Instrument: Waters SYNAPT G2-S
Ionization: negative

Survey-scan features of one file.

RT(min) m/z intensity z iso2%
3.17 707.9966 3.1e2 - -
3.20 427.1341 6.6e2 - -
3.20 256.0799 5.6e2 - -
3.20 403.0698 3.7e2 - -
3.20 706.0463 3.1e2 - -
3.20 661.1212 3.1e2 - -
3.20 666.0315 2.4e2 - -
3.20 333.0519 2.1e2 - -
3.20 188.0915 1.6e2 - -
3.24 640.0127 4.6e2 - -
3.24 135.0498 4.0e2 - -
3.24 254.9245 3.9e2 - -
3.24 728.0316 3.8e2 - -
3.24 745.0508 3.2e2 - -
3.24 505.2013 3.0e2 - -
3.24 880.0191 2.9e2 - -
3.24 670.0448 2.5e2 - -
3.24 640.1366 2.2e2 - -
3.25 689.1216 3.6e2 - -
3.25 204.1245 2.4e2 - -
3.25 328.0590 2.1e2 - -
3.25 243.8798 1.9e2 - -
3.25 609.2247 1.5e2 - -
3.26 380.9646 7.0e2 - -
3.26 497.1011 5.5e2 - -
3.26 382.9651 4.6e2 - -
3.26 74.0247 4.1e2 - -
3.26 692.0366 3.8e2 - -
3.26 257.0777 3.1e2 - -
3.26 639.0026 3.1e2 - -
3.26 505.1489 2.6e2 - -
3.26 408.0092 2.4e2 - -
3.26 238.9308 2.1e2 - -
3.26 274.0244 2.0e2 - -
3.26 144.9590 1.7e2 - -
3.26 706.0580 1.6e2 - -
3.26 441.0232 6.5e2 - -
3.26 812.0326 6.3e2 - -
3.26 297.1025 4.4e2 - -
3.26 107.0362 4.0e2 - -
3.26 624.0482 4.0e2 - -
3.26 383.1147 3.1e2 - -
3.26 130.0874 3.1e2 - -
3.26 732.0804 2.9e2 - -
3.26 589.0984 2.8e2 - -
3.26 686.0971 2.6e2 - -
3.26 270.0952 2.1e2 - -
3.26 348.0019 2.0e2 - -
3.26 709.9965 1.4e2 - -
3.28 710.1019 7.6e2 1 -
3.28 639.1344 5.3e2 - -
3.28 285.0729 3.2e2 - -
3.28 239.9030 2.5e2 - -
3.28 403.0446 2.5e2 - -
3.30 689.0726 6.2e2 - -
3.30 703.0460 5.5e2 - -
3.30 719.0143 4.7e2 - -
3.30 233.1042 4.3e2 - -
3.30 504.0734 4.2e2 - -
3.30 519.0817 3.6e2 - -
3.30 289.8841 2.9e2 - -
3.30 845.0293 2.6e2 - -
3.30 536.1082 2.3e2 - -
3.30 346.0964 1.9e2 - -
3.30 385.2171 1.9e2 - -
3.32 304.0595 5.1e2 - -
3.32 116.9286 5.0e2 - -
3.32 450.2356 4.1e2 1 -
3.32 771.0263 3.7e2 - -
3.32 728.0233 2.2e2 - -
3.32 171.0068 1.8e2 - -
3.33 299.0625 6.7e2 - -
3.33 309.1110 6.1e2 - -
3.33 188.0926 5.7e2 - -
3.33 267.0921 5.1e2 - -
3.33 190.8178 4.7e2 - -
3.33 272.0879 4.1e2 - -
3.33 186.9387 4.0e2 - -
3.33 681.0645 3.8e2 1 -
3.33 282.1115 3.4e2 - -
3.33 321.0541 2.7e2 - -
3.33 184.9509 2.6e2 - -
3.33 778.0448 2.6e2 - -
3.33 760.0147 1.9e2 - -
3.33 148.9001 1.9e2 - -
3.33 338.0482 1.8e2 - -
3.33 486.2177 1.7e2 - -
3.34 362.0486 2.5e2 - -
3.34 604.0955 2.5e2 - -
3.34 102.9568 2.0e2 - -
3.34 359.0228 1.8e2 - -
3.35 240.9106 6.0e2 - -
3.35 180.9726 5.8e2 - -
3.35 214.0174 4.6e2 - -
3.35 308.0977 4.3e2 - -
3.35 548.1040 3.1e2 - -
3.35 599.2837 2.8e2 - -
3.35 696.2560 2.0e2 - -
3.35 483.2156 1.9e2 - -
3.35 328.9019 1.1e2 - -
3.36 582.1160 3.8e2 - -
3.36 134.8650 3.6e2 - -
3.36 258.9136 2.8e2 - -
3.36 610.0536 2.7e2 - -
3.36 318.1470 2.6e2 - -
3.36 360.0299 2.0e2 - -
3.36 156.8949 1.4e2 - -
3.36 158.0821 7.4e2 - -
3.36 157.0113 5.8e2 - -
3.36 378.9161 5.6e2 - -
3.36 186.9291 3.0e2 - -
3.36 412.9730 2.8e2 - -
3.36 407.2010 2.8e2 - -
3.36 102.9488 2.6e2 - -
3.36 270.0961 2.3e2 - -
3.36 244.8893 2.0e2 - -
3.36 151.9232 1.9e2 - -
3.36 226.9853 1.4e2 - -
3.36 281.1230 7.3e2 - -
3.36 349.1089 3.3e2 - -
3.36 657.1163 3.1e2 - -
3.36 666.1431 3.0e2 - -
3.36 548.0989 2.9e2 - -
3.36 96.9603 2.8e2 - -
3.36 398.8650 2.6e2 - -
3.36 182.9545 1.6e2 - -
3.36 284.9303 1.5e2 - -
3.37 632.0899 5.1e2 - -
3.37 384.9346 4.1e2 - -
3.37 628.0611 4.0e2 - -
3.37 613.1386 3.1e2 - -
3.37 313.0779 2.9e2 - -
3.37 239.9017 2.1e2 - -
3.37 243.0987 2.0e2 - -
3.37 604.0696 1.6e2 - -
3.38 254.9254 5.6e2 - -
3.38 692.0335 2.1e2 - -
3.38 677.0849 4.7e2 - -
3.38 292.9858 3.4e2 - -
3.38 248.9088 3.3e2 - -
3.38 520.9060 3.0e2 - -
3.38 294.0280 2.6e2 - -
3.38 134.9879 2.1e2 - -
3.39 610.2816 2.6e2 - -
3.39 650.0380 2.4e2 - -
3.39 626.0758 1.8e2 - -
3.39 420.0987 5.7e2 - -
3.39 296.0996 5.3e2 - -
3.39 291.0421 5.0e2 - -
3.39 611.1102 4.1e2 - -
3.39 125.0350 3.7e2 - -
3.39 132.8674 3.4e2 - -
3.39 344.0316 2.8e2 - -
3.39 293.0538 2.7e2 - -
3.39 312.1182 2.6e2 - -
3.39 566.0500 2.2e2 - -
3.39 346.0275 2.2e2 - -
3.39 696.0370 2.0e2 - -
3.41 316.9470 6.6e2 - -
3.41 612.1091 3.3e2 - -
3.41 254.9170 2.9e2 - -
3.41 682.1409 2.6e2 - -
3.42 410.1302 4.2e2 - -
3.42 394.1106 4.2e2 - -
3.42 306.0752 4.0e2 - -
3.42 359.0293 4.0e2 - -
3.42 735.0694 3.9e2 - -
3.42 360.9723 2.3e2 - -
3.48 713.0844 7.2e2 - -
3.48 230.5292 6.1e2 - -
3.48 729.0512 5.2e2 - -
3.48 657.1105 4.2e2 - -
3.48 427.0153 3.8e2 - -
3.48 247.1218 3.3e2 - -
3.48 189.1160 3.2e2 - -
3.48 187.1088 3.2e2 - -
3.51 345.0265 6.9e2 - -
3.51 382.9992 3.6e2 - -
3.54 474.1739 3.0e2 - -
3.54 394.1074 2.1e2 - -
3.55 670.2762 7.6e2 - -
3.55 322.0932 3.8e2 - -
3.55 543.0171 3.8e2 - -
3.55 351.0582 3.7e2 - -
3.55 408.0985 3.3e2 - -
3.55 515.0834 3.0e2 - -
3.55 384.9321 2.9e2 - -
3.55 390.0802 2.5e2 - -
3.55 240.8698 1.9e2 - -
3.55 156.8949 1.9e2 - -
3.55 329.0260 1.8e2 - -
3.55 129.0256 1.5e2 - -
3.57 226.0669 7.6e2 - -
3.57 547.0680 6.1e2 - -
3.57 273.1081 5.5e2 - -
3.57 654.0732 3.2e2 - -
3.57 547.1621 2.6e2 - -
3.57 345.0118 2.2e2 - -
3.59 493.0978 6.4e2 - -
3.59 386.1179 6.3e2 - -
3.59 275.0849 6.2e2 - -
3.59 333.0394 6.0e2 - -
3.59 259.0906 4.3e2 - -
3.59 186.0100 2.6e2 - -
3.59 206.9724 2.6e2 - -
3.59 182.9543 2.4e2 - -
3.59 74.0249 2.4e2 - -
3.59 371.0646 2.2e2 - -
3.59 355.0205 2.2e2 - -
3.59 611.0029 2.1e2 - -
3.59 423.0093 2.1e2 - -
3.59 500.0182 1.7e2 - -
3.59 448.1507 1.7e2 - -
3.60 323.0396 7.5e2 - -
3.60 142.0659 7.4e2 - -
3.60 551.1463 6.4e2 - -
3.60 349.0118 5.8e2 - -
3.60 263.0375 4.4e2 - -
3.60 295.0905 4.0e2 - -
3.60 125.0177 3.0e2 - -
3.60 184.9499 2.3e2 - -
3.60 355.1251 1.8e2 - -
3.60 452.1388 1.7e2 - -
3.62 497.1390 6.7e2 1 -
3.62 361.0379 6.4e2 - -
3.62 475.0270 5.6e2 - -
3.62 303.0058 5.1e2 - -
3.62 401.0254 4.6e2 - -
3.62 597.1530 4.5e2 - -
3.62 229.1191 4.0e2 - -
3.62 413.0073 3.8e2 - -
3.62 429.0237 3.2e2 - -
3.62 469.0143 2.5e2 - -
3.62 129.0573 1.8e2 - -
3.63 287.0348 7.1e2 - -
3.63 565.1250 4.8e2 1 -
3.63 665.1427 4.6e2 - -
3.63 456.0838 3.6e2 - -
3.63 145.0501 3.5e2 - -
3.64 221.0922 5.9e2 - -
3.64 513.1342 4.5e2 - -
3.64 313.0784 3.8e2 - -
3.64 350.0768 1.6e2 - -
3.64 458.1581 1.5e2 - -
3.68 627.1304 3.2e2 - -
3.68 496.1552 2.9e2 - -
3.68 240.8701 2.7e2 - -
3.70 130.0656 1.6e2 - -
3.70 451.0673 1.2e2 - -
3.71 633.1074 3.9e2 - -
3.71 292.9855 3.4e2 - -
3.71 266.0643 2.4e2 - -
3.71 361.1509 2.4e2 - -
3.71 613.3049 2.2e2 - -
3.71 134.9875 1.7e2 - -
3.71 398.8655 4.0e2 - -
3.71 210.9499 3.9e2 - -
3.71 574.0146 3.8e2 - -
3.71 328.0574 2.4e2 - -
3.71 132.8680 1.7e2 - -
3.71 339.8656 1.7e2 - -
3.71 322.9130 3.8e2 - -
3.71 514.8894 2.6e2 - -
3.71 390.8995 2.3e2 - -
3.71 328.9031 2.2e2 - -
3.71 302.1165 1.7e2 - -
3.71 368.8873 1.5e2 - -
3.72 238.9308 2.6e2 - -
3.72 513.1824 1.9e2 - -
3.72 306.9185 1.9e2 - -
3.72 427.0223 1.7e2 - -
3.72 411.0999 2.8e2 - -
3.72 432.1015 6.1e2 - -
3.72 178.0509 6.0e2 - -
3.72 475.0292 4.1e2 - -
3.72 162.8934 3.0e2 - -
3.72 326.9008 2.8e2 - -
3.72 518.1350 2.3e2 - -
3.72 370.9943 2.2e2 - -
3.72 678.9927 1.9e2 - -
3.72 613.1431 1.8e2 - -
3.73 448.0033 4.9e2 - -
3.73 218.9818 4.8e2 - -
3.73 284.0881 3.1e2 - -
3.73 404.1221 2.2e2 - -
3.73 195.0512 2.0e2 - -
3.73 129.0553 1.8e2 - -
3.74 310.9294 4.7e2 - -
3.74 134.8654 2.5e2 - -
3.74 415.0979 2.3e2 - -
3.74 239.9023 4.8e2 - -
3.74 232.0574 3.2e2 - -
3.74 504.0604 3.0e2 - -
3.74 520.9062 2.6e2 - -
3.74 240.9122 2.3e2 - -
3.74 197.0417 1.9e2 - -
3.74 161.8940 1.8e2 - -
3.74 96.9598 1.3e2 - -
3.76 206.9730 2.9e2 - -
3.76 235.1102 1.7e2 - -
3.76 679.1066 5.2e2 - -
3.76 306.0760 4.8e2 - -
3.76 330.8785 4.2e2 - -
3.76 171.1135 4.0e2 - -
3.76 272.0880 3.8e2 - -
3.77 506.0273 4.2e2 - -
3.77 701.0981 3.4e2 - -
3.77 184.9504 3.2e2 - -
3.77 677.0878 3.0e2 - -
3.77 612.1467 2.4e2 - -
3.77 153.1025 1.9e2 - -
3.77 273.0619 1.6e2 - -
3.79 565.0486 5.8e2 - -
3.79 299.0640 4.0e2 - -
3.79 453.1125 3.7e2 - -
3.79 378.0799 2.5e2 - -
3.79 515.9894 2.4e2 - -
3.79 378.1302 2.4e2 - -
3.79 678.0686 2.1e2 - -
3.79 676.0530 2.0e2 - -
3.79 379.0176 1.9e2 - -
3.79 307.0196 1.6e2 - -
3.79 383.1186 1.5e2 - -
3.80 251.0782 6.6e2 - -
3.80 394.8882 3.0e2 - -
3.80 374.0422 3.0e2 - -
3.80 268.0765 2.3e2 - -
3.80 402.9921 2.1e2 - -
3.80 427.1344 1.7e2 - -
3.80 159.8934 1.4e2 - -
3.81 500.1251 6.7e2 1 -
3.81 533.1132 4.3e2 - -
3.81 453.1066 4.0e2 - -
3.81 346.1556 3.4e2 - -
3.81 386.0934 2.4e2 - -
3.81 145.9306 2.0e2 - -
3.81 496.9453 1.4e2 - -
3.81 281.0882 4.6e2 - -
3.81 608.0753 3.1e2 - -
3.81 446.9045 2.8e2 - -
3.83 433.0876 4.7e2 - -
3.83 128.0352 3.1e2 - -
3.83 304.9125 2.4e2 - -
3.83 256.9538 1.8e2 - -
3.84 633.1215 5.8e2 - -
3.84 171.0058 1.7e2 - -
3.84 240.0871 1.7e2 - -
3.84 254.9161 3.1e2 - -
3.84 148.9001 2.5e2 - -
3.84 356.0963 2.4e2 - -
3.84 131.0347 2.4e2 - -
3.84 334.0428 1.9e2 - -
3.85 416.1066 4.5e2 - -
3.85 221.0935 3.2e2 - -
3.85 491.0899 3.1e2 - -
3.85 159.8942 1.4e2 - -
3.86 348.0030 6.7e2 - -
3.86 217.1097 5.6e2 - -
3.86 294.0833 4.7e2 - -
3.86 346.0959 4.4e2 - -
3.86 281.1084 4.0e2 - -
3.86 349.0094 3.6e2 - -
3.86 78.9592 2.9e2 - -
3.86 182.9538 2.2e2 - -
3.86 276.0624 2.2e2 - -
3.86 393.0005 1.9e2 - -
3.86 237.8711 1.4e2 - -
3.89 107.0361 7.1e2 - -
3.89 146.9610 4.6e2 - -
3.89 135.0435 2.6e2 - -
3.90 289.8852 2.5e2 - -
3.90 408.1024 2.2e2 - -
3.90 248.9074 2.1e2 - -
3.90 339.0595 2.1e2 - -
3.90 352.0620 6.8e2 - -
3.90 109.0294 2.9e2 - -
3.90 362.0499 2.5e2 - -
3.90 287.0645 2.0e2 - -
3.90 877.8915 1.7e2 - -
3.90 612.1371 1.5e2 - -
3.91 254.9254 7.3e2 - -
3.91 352.1005 3.1e2 - -
3.91 102.9570 2.8e2 - -
3.91 195.0516 2.4e2 - -
3.91 354.0595 2.1e2 - -
3.91 338.0598 2.1e2 - -
3.91 469.0116 1.5e2 - -
3.92 290.9487 1.8e2 - -
3.92 286.9695 1.8e2 - -
3.92 393.0336 3.8e2 - -
3.92 607.0701 2.7e2 - -
3.92 358.8729 2.5e2 - -
3.92 175.9587 2.4e2 - -
3.92 354.0729 2.4e2 - -
3.92 151.0259 2.2e2 - -
3.92 322.0957 2.0e2 - -
3.92 268.0757 1.9e2 - -
3.92 192.9301 1.8e2 - -
3.92 384.0830 1.7e2 - -
3.92 287.0928 3.0e2 - -
